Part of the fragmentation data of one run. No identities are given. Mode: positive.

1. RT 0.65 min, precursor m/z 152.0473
peak_mz | abundance
58.0656 | 16
59.0734 | 30
70.9421 | 38
84.9597 | 14
87.0041 | 2
88.0041 | 8
88.9524 | 14
92.9003 | 2
97.0092 | 5
100.0244 | 9
105.0031 | 5
107.0490 | 2
107.9598 | 9
111.9683 | 69
113.9638 | 7
118.0347 | 4
123.9645 | 4
128.0193 | 21
129.0203 | 5
129.9787 | 37
130.0166 | 4
131.9741 | 6
141.9588 | 2
152.0472 | 100

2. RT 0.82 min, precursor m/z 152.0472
peak_mz | abundance
58.0655 | 19
59.0733 | 27
70.9420 | 26
84.9596 | 14
86.9928 | 2
88.0043 | 7
88.9524 | 13
92.9003 | 4
97.0088 | 2
100.0242 | 9
102.9480 | 2
105.0035 | 7
107.9599 | 11
111.9683 | 63
113.9634 | 8
118.0348 | 2
123.9642 | 2
128.0192 | 21
129.0201 | 6
129.9788 | 31
131.9739 | 4
133.9264 | 2
141.9588 | 2
146.0298 | 2
152.0471 | 100

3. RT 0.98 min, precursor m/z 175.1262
peak_mz | abundance
69.0339 | 9
75.0265 | 100
92.9002 | 8
97.0075 | 14
106.9919 | 25
125.0025 | 66
126.9554 | 9
129.9789 | 4
130.0653 | 4
133.9268 | 10
133.9500 | 3
144.9659 | 7
151.9374 | 28
151.9609 | 4
158.0027 | 16
175.1264 | 36

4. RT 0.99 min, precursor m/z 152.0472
peak_mz | abundance
58.0656 | 18
59.0734 | 32
70.9421 | 34
84.9599 | 14
88.0042 | 7
88.9524 | 13
89.0596 | 2
92.9003 | 4
97.0085 | 4
100.0245 | 10
105.0035 | 5
107.9601 | 10
111.9684 | 72
113.9637 | 10
123.9643 | 2
128.0193 | 19
129.0200 | 6
129.9789 | 36
130.0168 | 4
146.0302 | 2
152.0473 | 100

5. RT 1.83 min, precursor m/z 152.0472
peak_mz | abundance
58.0655 | 17
59.0733 | 34
70.9420 | 30
84.9597 | 15
88.0045 | 9
88.9523 | 11
92.9003 | 4
97.0091 | 6
100.0245 | 9
102.9699 | 5
105.0034 | 4
107.9599 | 13
111.9683 | 69
113.9636 | 9
118.0347 | 2
128.0192 | 17
129.0205 | 5
129.9788 | 31
131.9742 | 4
152.0472 | 100

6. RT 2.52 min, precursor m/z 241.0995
peak_mz | abundance
67.0546 | 10
127.0123 | 100
128.0155 | 12
153.0281 | 3
154.0229 | 9
165.0279 | 17
167.0071 | 3
181.0591 | 65
182.0625 | 16
191.0434 | 9
209.0540 | 61
210.0575 | 14
222.0857 | 65
223.0891 | 17
241.0996 | 30

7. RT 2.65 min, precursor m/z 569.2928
peak_mz | abundance
63.9076 | 4
70.0654 | 57
164.1404 | 4
167.0806 | 12
184.1080 | 14
196.0593 | 6
205.1876 | 4
212.1029 | 100
213.0869 | 5
215.1387 | 8
265.8380 | 4
327.1661 | 44
328.1708 | 5
338.7688 | 4

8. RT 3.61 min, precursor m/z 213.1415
peak_mz | abundance
90.9033 | 1
129.0478 | 20
131.0271 | 5
131.9295 | 6
145.0428 | 31
147.0220 | 2
149.9403 | 14
161.0474 | 1
172.9563 | 1
172.9779 | 1
179.1001 | 7
195.1310 | 19
197.1103 | 8
202.0331 | 1
213.1417 | 100

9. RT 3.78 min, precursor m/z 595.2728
peak_mz | abundance
518.2258 | 6
536.2351 | 11
554.2457 | 100
555.2487 | 13
572.2582 | 7

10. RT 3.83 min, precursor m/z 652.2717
peak_mz | abundance
63.9263 | 3
91.9240 | 3
171.8650 | 3
369.8153 | 3
441.7367 | 3
500.1551 | 4
516.1856 | 23
534.1987 | 33
535.1990 | 5
552.2078 | 100
553.2111 | 15
570.2177 | 83
571.2229 | 7

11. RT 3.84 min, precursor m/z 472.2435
peak_mz | abundance
86.0965 | 8
124.0754 | 3
168.0663 | 5
180.1019 | 100
181.1045 | 3
303.1699 | 25
345.1441 | 5
346.1485 | 13
347.1596 | 29

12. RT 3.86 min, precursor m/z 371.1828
peak_mz | abundance
83.0980 | 1
86.0963 | 2
89.0597 | 3
93.9876 | 2
99.1239 | 2
109.8577 | 2
124.0764 | 2
133.0855 | 2
275.9880 | 2
371.1832 | 100

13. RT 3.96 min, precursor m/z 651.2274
peak_mz | abundance
516.1838 | 10
517.1891 | 11
518.2265 | 10
534.2005 | 4
536.2351 | 100
537.2377 | 13
550.1935 | 3
552.2089 | 9

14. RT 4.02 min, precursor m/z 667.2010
peak_mz | abundance
67.0500 | 5
103.9407 | 5
140.0665 | 5
253.1979 | 6
516.1880 | 77
517.1885 | 10
534.1998 | 47
552.2060 | 100
553.2111 | 8
631.7955 | 7

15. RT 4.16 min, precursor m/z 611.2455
peak_mz | abundance
124.0758 | 13
180.1019 | 100
181.1054 | 29
271.2062 | 3
303.1696 | 29
304.1720 | 20
516.1866 | 23
534.1964 | 36
535.1978 | 7
552.2058 | 26
570.2186 | 31
571.2206 | 6
588.2309 | 7

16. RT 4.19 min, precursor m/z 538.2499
peak_mz | abundance
130.0500 | 3
148.0039 | 77
148.0605 | 10
337.2529 | 2
377.2442 | 2
395.2564 | 17
413.2680 | 21
484.2493 | 13
485.2456 | 3
502.2605 | 15
520.2375 | 28
521.2468 | 3
538.2500 | 100

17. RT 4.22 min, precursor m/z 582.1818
peak_mz | abundance
407.1673 | 4
423.1620 | 13
425.1773 | 24
426.1808 | 3
443.1880 | 100
444.1912 | 13
461.1987 | 5
541.1555 | 12

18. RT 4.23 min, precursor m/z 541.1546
peak_mz | abundance
405.1517 | 4
407.1666 | 4
423.1625 | 14
425.1775 | 28
442.1826 | 6
443.1878 | 100
444.1916 | 14
460.1927 | 3
461.1966 | 6

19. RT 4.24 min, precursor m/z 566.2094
peak_mz | abundance
409.2049 | 10
427.2157 | 68
428.2220 | 12
445.2260 | 100
446.2305 | 13
463.2347 | 9
525.1824 | 63
526.1859 | 10
543.1932 | 58
544.1987 | 10

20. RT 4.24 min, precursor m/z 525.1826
peak_mz | abundance
134.0445 | 3
208.9873 | 3
290.1136 | 3
409.2055 | 16
427.2165 | 72
428.2175 | 6
445.2264 | 100
446.2301 | 13
463.2401 | 11
464.2438 | 4
525.1813 | 40

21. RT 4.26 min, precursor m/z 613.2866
peak_mz | abundance
126.0217 | 12
180.1019 | 100
181.1054 | 54
182.1073 | 6
208.0639 | 6
209.1322 | 5
227.1434 | 6
319.2418 | 8
337.2517 | 14
462.2680 | 35
463.2729 | 5
480.2746 | 11
498.2881 | 5

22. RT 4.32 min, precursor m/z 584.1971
peak_mz | abundance
389.1577 | 6
405.1509 | 4
407.1666 | 21
408.1711 | 4
409.1825 | 100
410.1855 | 16
425.1779 | 4
427.1930 | 53
428.1966 | 8
445.2036 | 16
507.1494 | 7
525.1602 | 24
526.1628 | 4
543.1713 | 11

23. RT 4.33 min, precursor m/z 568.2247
peak_mz | abundance
393.2097 | 30
394.2110 | 4
411.2207 | 70
412.2237 | 8
429.2311 | 56
430.2350 | 7
447.2419 | 45
448.2462 | 5
465.2531 | 5
491.1789 | 7
509.1883 | 16
527.1984 | 100
528.2025 | 11
545.2093 | 20

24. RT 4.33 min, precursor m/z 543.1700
peak_mz | abundance
355.2646 | 6
389.1555 | 6
405.1500 | 4
407.1678 | 23
408.1761 | 3
409.1826 | 100
410.1855 | 15
425.1772 | 5
426.1931 | 3
427.1928 | 51
428.1959 | 5
445.2028 | 14
507.1478 | 4
525.1591 | 8
543.1677 | 4

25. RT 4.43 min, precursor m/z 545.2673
peak_mz | abundance
140.0680 | 7
407.1649 | 11
409.1826 | 37
410.1850 | 3
411.1627 | 3
425.1775 | 13
427.1930 | 83
428.1970 | 10
443.1878 | 7
445.2034 | 100
446.2046 | 15
459.1824 | 6
462.2068 | 6
463.2143 | 20
468.2189 | 3
481.2220 | 5
504.2386 | 6
522.2516 | 5

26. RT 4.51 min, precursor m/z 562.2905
peak_mz | abundance
75.0265 | 47
92.0528 | 14
95.0854 | 4
140.0684 | 4
145.1008 | 4
147.1169 | 4
159.1169 | 3
174.0944 | 4
213.1640 | 5
225.1649 | 4
250.2288 | 3
319.2400 | 4
334.2690 | 3
337.2509 | 14
360.8929 | 3
365.2830 | 6
383.2943 | 6
411.2903 | 12
428.2977 | 39
429.3001 | 100
430.3031 | 12
446.3105 | 12
482.3459 | 43
483.3547 | 4
488.9756 | 3
515.2263 | 3

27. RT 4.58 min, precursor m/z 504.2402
peak_mz | abundance
148.0039 | 13
159.1165 | 3
371.2580 | 3
395.1667 | 4
397.1827 | 5
407.1677 | 13
409.1827 | 37
427.1933 | 49
428.1962 | 8
445.2032 | 100
446.2073 | 10
463.2143 | 70
464.2173 | 8
481.2255 | 11

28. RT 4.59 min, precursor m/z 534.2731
peak_mz | abundance
140.0685 | 9
411.2211 | 8
429.2323 | 18
447.2418 | 61
465.2527 | 100
466.2550 | 13
493.2463 | 4
511.2594 | 16

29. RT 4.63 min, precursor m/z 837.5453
peak_mz | abundance
429.2612 | 100
430.2646 | 65
431.2736 | 37
432.2787 | 3
447.2717 | 4

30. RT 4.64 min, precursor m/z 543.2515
peak_mz | abundance
407.1668 | 5
423.1614 | 6
425.1770 | 30
426.1811 | 4
443.1879 | 100
444.1909 | 14
461.1984 | 37
462.2003 | 5
479.2092 | 25
480.2109 | 3
497.2195 | 24

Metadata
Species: Mus musculus
Instrument: Q Exactive
Study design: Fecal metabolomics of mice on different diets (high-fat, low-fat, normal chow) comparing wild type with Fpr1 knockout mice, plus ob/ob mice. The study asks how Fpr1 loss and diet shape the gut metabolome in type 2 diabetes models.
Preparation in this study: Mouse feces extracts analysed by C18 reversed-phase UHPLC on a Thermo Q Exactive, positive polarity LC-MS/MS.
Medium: high-fat diet
Material: feces
Genotype: wild type
Title: SEED - Fpr1
